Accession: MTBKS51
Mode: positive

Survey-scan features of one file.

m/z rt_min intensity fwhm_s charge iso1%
494.463 16.59 9.0e1 2 - -
545.469 16.59 8.4e1 4 - -
449.386 16.59 8.3e1 5 - -
493.451 16.59 8.0e1 9 - -
662.666 16.59 7.1e1 7 - -
699.608 16.59 6.9e1 6 - -
793.588 16.59 5.9e1 8 - -
471.372 16.59 5.6e1 7 - -
682.590 16.59 5.1e1 4 - -
675.511 16.59 4.5e1 5 - -
546.489 16.60 1.1e2 8 - -
622.626 16.60 1.1e2 13 - -
476.413 16.60 7.7e1 7 - -
633.455 16.60 6.7e1 4 - -
497.481 16.60 6.0e1 7 - -
368.319 16.60 6.0e1 2 - -
596.500 16.60 6.0e1 7 - -
426.406 16.60 5.8e1 8 - -
740.607 16.60 4.8e1 5 - -
291.258 16.60 4.7e1 4 - -
634.453 16.60 4.7e1 3 - -
384.360 16.60 4.2e1 10 - -
611.629 16.60 4.1e1 7 - -
757.443 16.60 3.3e1 3 - -
770.643 16.60 3.1e1 5 - -
620.609 16.61 1.2e2 5 - -
565.543 16.61 9.7e1 11 - -
473.370 16.61 9.3e1 6 - -
474.386 16.61 6.2e1 4 - -
483.467 16.61 4.8e1 5 - -
345.240 16.61 4.7e1 6 - -
760.598 16.61 4.2e1 8 - -
684.218 16.61 3.1e1 5 - -
626.535 16.62 1.2e2 6 - -
667.209 16.62 8.8e1 3 - -
669.206 16.62 8.0e1 3 1 62
544.480 16.62 7.2e1 4 - -
593.586 16.62 6.8e1 5 - -
607.601 16.62 6.6e1 4 - -
630.494 16.62 6.4e1 5 - -
354.295 16.62 6.1e1 6 - -
676.681 16.62 4.8e1 8 - -
795.562 16.62 4.5e1 4 - -
582.499 16.63 1.0e2 11 - -
598.513 16.63 8.7e1 4 - -
668.217 16.63 8.6e1 3 - -
511.497 16.63 6.7e1 4 - -
102.087 16.63 6.4e1 5 - -
644.628 16.63 6.1e1 3 - -
567.468 16.63 5.2e1 3 - -
349.294 16.63 4.6e1 4 - -
650.548 16.63 4.0e1 5 - -
833.264 16.63 3.0e1 5 - -
634.625 16.63 9.7e1 6 - -
584.491 16.63 8.6e1 5 - -
499.410 16.63 8.6e1 5 - -
526.540 16.63 6.6e1 4 1 40
512.512 16.63 6.4e1 2 - -
371.283 16.63 5.1e1 4 - -
658.643 16.63 5.1e1 10 - -
716.568 16.63 4.9e1 6 - -
427.408 16.63 4.4e1 4 - -
195.125 16.63 3.6e1 15 - -
551.523 16.64 1.0e2 3 - -
478.434 16.64 1.0e2 8 - -
648.631 16.64 9.2e1 6 - -
540.552 16.64 9.1e1 26 - -
646.626 16.64 8.3e1 10 - -
686.551 16.64 7.1e1 5 - -
322.300 16.64 3.4e1 4 - -
451.398 16.65 1.2e2 13 - -
527.435 16.65 1.0e2 14 - -
575.438 16.65 9.0e1 4 - -
746.579 16.65 8.3e1 16 - -
559.480 16.65 8.2e1 5 - -
496.493 16.65 8.0e1 5 - -
501.401 16.65 8.0e1 6 - -
581.588 16.65 7.1e1 8 - -
411.364 16.65 6.7e1 10 - -
533.370 16.65 6.2e1 7 - -
217.110 16.65 5.7e1 5 - -
369.321 16.65 4.8e1 6 - -
787.291 16.65 4.4e1 4 - -
569.600 16.65 4.1e1 4 - -
680.692 16.65 4.0e1 4 - -
370.348 16.65 3.3e1 4 - -
602.554 16.66 1.0e2 10 - -
557.457 16.66 9.9e1 7 - -
650.651 16.66 8.5e1 5 - -
490.437 16.66 8.4e1 5 - -
502.419 16.66 7.7e1 4 - -
541.445 16.66 7.4e1 7 - -
740.636 16.66 4.5e1 5 - -
358.268 16.66 3.2e1 5 - -
530.446 16.67 1.1e2 8 - -
582.603 16.67 9.6e1 9 1 55
520.490 16.67 9.1e1 5 - -
505.445 16.67 8.9e1 15 - -
515.423 16.67 8.7e1 11 - -
477.419 16.67 8.4e1 3 - -
640.577 16.67 8.3e1 5 - -
504.449 16.67 6.9e1 8 - -
664.661 16.67 6.9e1 6 - -
687.570 16.67 5.9e1 3 - -
511.504 16.67 5.9e1 6 - -
672.662 16.67 4.6e1 4 - -
182.191 16.67 3.7e1 8 - -
229.143 16.67 3.7e1 4 - -
383.332 16.67 3.0e1 6 - -
517.435 16.68 1.1e2 5 - -
463.405 16.68 9.5e1 8 - -
661.497 16.68 8.2e1 4 - -
703.556 16.68 7.6e1 5 - -
448.382 16.68 7.2e1 10 - -
589.551 16.68 6.6e1 11 - -
641.556 16.68 6.6e1 2 - -
421.351 16.68 6.4e1 9 - -
363.300 16.68 3.9e1 12 - -
184.986 16.68 3.7e1 5 - -
415.300 16.68 9.7e1 9 - -
607.589 16.68 8.2e1 3 - -
662.654 16.68 7.3e1 9 - -
353.296 16.68 3.7e1 9 - -
508.481 16.69 1.1e2 6 - -
517.442 16.69 9.0e1 5 - -
397.339 16.69 8.7e1 13 - -
533.376 16.69 6.3e1 7 - -
407.343 16.69 5.6e1 9 - -
437.380 16.70 1.1e2 54 - -
489.345 16.70 8.5e1 7 - -
261.147 16.70 8.1e1 5 - -
419.356 16.70 7.4e1 5 - -
660.633 16.70 6.3e1 3 - -
716.555 16.70 4.1e1 6 - -
688.531 16.70 4.0e1 5 - -
113.134 16.70 3.8e1 3 - -
588.548 16.71 1.1e2 15 - -
783.581 16.71 1.0e2 5 - -
544.476 16.71 7.2e1 7 - -
540.445 16.71 6.3e1 3 - -
291.254 16.71 4.9e1 5 - -
511.396 16.71 4.1e1 5 - -
584.606 16.71 3.5e1 7 - -
593.586 16.72 7.2e1 5 - -
655.563 16.72 7.0e1 6 - -
758.609 16.72 5.1e1 10 - -
793.580 16.72 4.4e1 6 - -
716.704 16.72 4.0e1 7 - -
677.483 16.72 3.5e1 4 - -
783.591 16.73 1.1e2 3 - -
602.566 16.73 1.0e2 4 - -
537.511 16.73 1.0e2 7 - -
481.439 16.73 8.9e1 5 - -
518.459 16.73 8.3e1 8 - -
421.358 16.73 6.4e1 21 - -
385.290 16.73 4.5e1 4 - -
427.403 16.73 3.5e1 3 - -
531.442 16.73 1.2e2 3 - -
628.549 16.73 1.1e2 6 - -
507.463 16.73 9.8e1 20 - -
577.538 16.73 9.4e1 6 - -
437.387 16.73 9.2e1 6 - -
509.483 16.73 8.9e1 10 - -
533.470 16.73 8.5e1 4 - -
453.415 16.73 8.0e1 7 - -
624.647 16.73 6.2e1 5 - -
728.607 16.73 6.0e1 10 - -
409.357 16.73 4.6e1 16 - -
789.608 16.73 4.2e1 4 - -
715.581 16.73 4.1e1 5 - -
103.959 16.73 3.6e1 18 - -
832.254 16.73 3.6e1 6 - -
587.497 16.74 1.1e2 5 - -
491.429 16.74 1.1e2 2 - -
561.511 16.74 8.7e1 4 - -
582.509 16.74 8.6e1 4 - -
492.449 16.74 8.2e1 11 - -
354.295 16.74 6.7e1 4 - -
707.510 16.74 6.2e1 7 - -
457.357 16.74 5.9e1 14 - -
666.686 16.74 5.6e1 4 - -
595.606 16.74 5.4e1 4 - -
555.569 16.74 4.3e1 5 - -
215.130 16.74 4.0e1 14 - -
352.307 16.74 3.9e1 4 - -
832.649 16.74 3.5e1 3 - -
466.423 16.75 8.6e1 5 - -
567.573 16.75 7.7e1 4 - -
674.506 16.75 5.5e1 14 - -
349.295 16.75 4.4e1 12 - -
745.589 16.75 3.9e1 7 - -
719.561 16.75 3.2e1 5 - -
632.606 16.76 1.1e2 12 - -
516.440 16.76 7.2e1 9 - -
403.303 16.76 6.9e1 8 - -
924.284 16.76 5.9e1 7 1 59
663.656 16.76 4.6e1 4 - -
654.208 16.76 3.3e1 3 - -
571.473 16.77 1.2e2 11 - -
510.498 16.77 1.1e2 6 - -
534.500 16.77 1.0e2 4 - -
423.357 16.77 9.9e1 19 - -
598.522 16.77 8.9e1 6 - -
581.581 16.77 8.4e1 4 - -
599.515 16.77 8.2e1 11 - -
609.603 16.77 7.3e1 7 - -
382.338 16.77 4.5e1 7 - -
629.535 16.78 7.9e1 6 - -
699.575 16.78 7.3e1 4 - -
744.597 16.78 6.6e1 5 - -
520.477 16.79 9.4e1 9 - -
569.484 16.79 9.2e1 3 - -
558.478 16.79 8.5e1 4 - -
640.563 16.79 8.3e1 6 - -
577.552 16.79 7.1e1 4 - -
688.656 16.79 6.0e1 7 - -
514.442 16.79 5.2e1 5 - -
547.390 16.79 4.9e1 5 - -
790.606 16.79 4.8e1 8 - -
631.122 16.79 3.4e1 5 - -
702.553 16.79 1.2e2 13 - -
591.551 16.79 1.1e2 4 - -
582.596 16.79 1.0e2 13 - -
532.481 16.79 9.6e1 7 - -
559.486 16.79 9.2e1 4 - -
461.386 16.79 9.0e1 9 - -
751.535 16.79 6.1e1 9 - -
498.500 16.79 5.8e1 5 - -
407.338 16.79 5.6e1 7 - -
556.581 16.79 4.1e1 10 - -
261.142 16.79 3.6e1 3 - -
648.627 16.80 1.1e2 5 - -
519.462 16.80 9.7e1 14 - -
495.454 16.80 9.1e1 8 - -
636.641 16.80 8.8e1 12 - -
475.398 16.80 8.7e1 14 - -
698.610 16.80 7.9e1 14 - -
381.321 16.80 6.4e1 16 - -
788.629 16.80 5.1e1 6 - -
569.595 16.80 4.8e1 7 - -
322.295 16.80 3.6e1 9 - -
927.282 16.80 3.4e1 5 - -
182.192 16.80 3.0e1 4 - -
616.472 16.81 8.6e1 5 - -
660.650 16.81 8.0e1 13 - -
502.413 16.81 7.9e1 7 - -
509.475 16.81 7.7e1 4 - -
676.671 16.81 7.1e1 15 - -
355.292 16.81 5.4e1 8 - -
639.536 16.81 5.4e1 6 - -
590.567 16.82 1.2e2 6 - -
393.313 16.82 1.2e2 4 - -
569.474 16.82 9.8e1 4 - -
541.455 16.82 8.9e1 9 - -
744.589 16.82 8.5e1 18 - -
703.570 16.82 8.4e1 5 - -
685.573 16.82 6.7e1 9 - -
672.549 16.82 6.4e1 4 - -
458.368 16.82 4.7e1 8 - -
369.320 16.82 4.3e1 6 - -
349.289 16.82 4.2e1 4 - -
632.601 16.83 1.2e2 8 - -
477.411 16.83 1.1e2 18 - -
622.631 16.83 1.0e2 3 - -
515.432 16.83 8.1e1 17 - -
464.410 16.83 8.0e1 8 - -
554.456 16.83 5.9e1 4 - -
729.585 16.83 5.0e1 4 - -
704.545 16.83 4.0e1 3 - -
628.547 16.84 1.1e2 4 - -
585.505 16.84 8.3e1 7 - -
575.526 16.84 8.1e1 16 - -
411.362 16.84 7.7e1 13 - -
217.107 16.84 6.9e1 51 - -
627.202 16.84 3.9e1 3 - -
229.143 16.84 3.1e1 7 - -
560.506 16.84 1.1e2 6 - -
451.390 16.84 1.1e2 5 - -
533.476 16.84 9.9e1 8 - -
499.411 16.84 9.5e1 4 - -
626.555 16.84 9.4e1 7 - -
523.492 16.84 9.2e1 8 - -
567.557 16.84 8.5e1 6 - -
582.496 16.84 7.0e1 15 - -
405.321 16.84 6.3e1 19 - -
412.385 16.84 4.2e1 13 - -
789.630 16.84 3.8e1 6 - -
447.359 16.85 1.1e2 8 - -
459.355 16.85 1.1e2 20 - -
506.463 16.85 1.0e2 22 - -
613.522 16.85 9.6e1 11 - -
411.369 16.85 9.1e1 5 - -
517.450 16.85 7.7e1 4 - -
691.680 16.85 3.9e1 4 - -
549.498 16.86 1.2e2 4 - -
521.470 16.86 9.9e1 5 - -
648.639 16.86 9.8e1 4 - -
478.429 16.86 8.1e1 12 - -
474.396 16.86 7.1e1 10 - -
368.313 16.86 6.2e1 34 - -
672.648 16.86 4.7e1 6 - -
690.556 16.86 4.7e1 8 - -
406.334 16.86 3.7e1 4 - -
608.611 16.87 1.2e2 5 - -
660.638 16.87 7.9e1 7 - -
516.447 16.87 6.4e1 8 - -
102.092 16.87 5.9e1 11 - -
721.558 16.87 4.6e1 4 - -
555.573 16.87 4.4e1 10 - -
444.345 16.87 3.5e1 5 - -
182.190 16.87 3.3e1 7 - -
493.442 16.88 9.8e1 8 - -
684.591 16.88 9.4e1 7 - -
463.399 16.88 9.3e1 17 - -
595.490 16.88 6.9e1 3 - -
676.666 16.88 6.7e1 3 - -
217.109 16.88 6.6e1 9 - -
705.552 16.88 6.3e1 7 - -
490.436 16.88 6.2e1 3 - -
251.188 16.88 3.7e1 5 - -
557.468 16.89 1.2e2 7 - -
607.574 16.89 1.1e2 5 - -
546.497 16.89 1.1e2 9 - -
527.444 16.89 1.1e2 6 - -
532.482 16.89 9.5e1 4 - -
479.433 16.89 9.4e1 12 - -
425.377 16.89 7.3e1 12 - -
435.365 16.89 7.2e1 6 - -
669.559 16.89 6.2e1 4 - -
457.351 16.89 5.3e1 3 - -
626.205 16.89 3.9e1 6 - -
384.348 16.89 3.6e1 5 - -
629.542 16.90 8.2e1 5 - -
728.600 16.90 7.5e1 6 - -
694.614 16.90 6.1e1 3 - -
833.249 16.90 5.1e1 14 - -
742.622 16.90 5.0e1 8 - -
413.386 16.90 3.6e1 8 - -
335.281 16.90 1.2e2 41 - -
540.446 16.90 8.3e1 8 - -
583.496 16.90 7.0e1 2 - -
397.341 16.90 6.7e1 7 - -
446.337 16.90 5.4e1 4 - -
336.297 16.90 5.0e1 15 - -
195.126 16.90 3.2e1 8 - -
618.600 16.91 1.2e2 5 - -
646.632 16.91 9.5e1 8 - -
610.521 16.91 6.4e1 2 - -
668.584 16.91 6.4e1 4 - -
460.371 16.91 6.0e1 2 - -
642.519 16.91 5.6e1 5 - -
426.400 16.91 5.3e1 8 - -
747.583 16.91 5.2e1 5 - -
471.363 16.91 4.7e1 5 - -
534.492 16.92 1.2e2 8 - -
616.474 16.92 8.9e1 4 - -
851.261 16.92 8.6e1 6 1 82
701.581 16.92 8.2e1 11 - -
429.319 16.92 7.4e1 13 - -
610.631 16.92 6.8e1 3 - -
625.540 16.92 6.3e1 6 - -
567.569 16.92 5.9e1 3 - -
921.735 16.92 3.6e1 7 - -
865.287 16.92 3.2e1 4 - -
850.267 16.93 9.0e1 7 - -
644.513 16.93 6.4e1 5 - -
678.697 16.93 5.6e1 6 - -
745.592 16.93 5.4e1 7 - -
733.578 16.93 4.5e1 5 - -
588.545 16.94 1.1e2 9 - -
479.425 16.94 1.0e2 5 - -
518.460 16.94 9.2e1 7 - -
475.394 16.94 8.9e1 10 - -
435.372 16.94 7.0e1 4 - -
453.416 16.94 7.0e1 3 - -
726.636 16.94 5.4e1 4 - -
146.982 16.94 4.7e1 5 - -
834.245 16.94 4.2e1 14 1 75
485.388 16.95 1.2e2 5 - -
617.504 16.95 1.2e2 4 - -
601.517 16.95 1.1e2 4 - -
505.447 16.95 9.5e1 8 - -
504.448 16.95 8.3e1 11 - -
567.469 16.95 7.7e1 3 - -
519.142 16.95 6.0e1 6 - -
652.673 16.95 5.3e1 9 - -
717.571 16.95 5.1e1 5 - -
358.269 16.95 3.4e1 3 - -
760.585 16.95 3.4e1 4 - -
563.527 16.95 1.1e2 5 - -
525.510 16.95 8.7e1 8 - -
408.362 16.95 7.9e1 15 - -
596.493 16.95 7.3e1 10 - -
488.406 16.95 6.6e1 7 - -
497.390 16.95 6.0e1 5 - -
674.667 16.95 6.0e1 5 - -
697.594 16.95 5.3e1 4 - -
832.259 16.95 5.3e1 4 - -
730.573 16.95 4.7e1 4 - -
570.600 16.95 3.4e1 6 - -
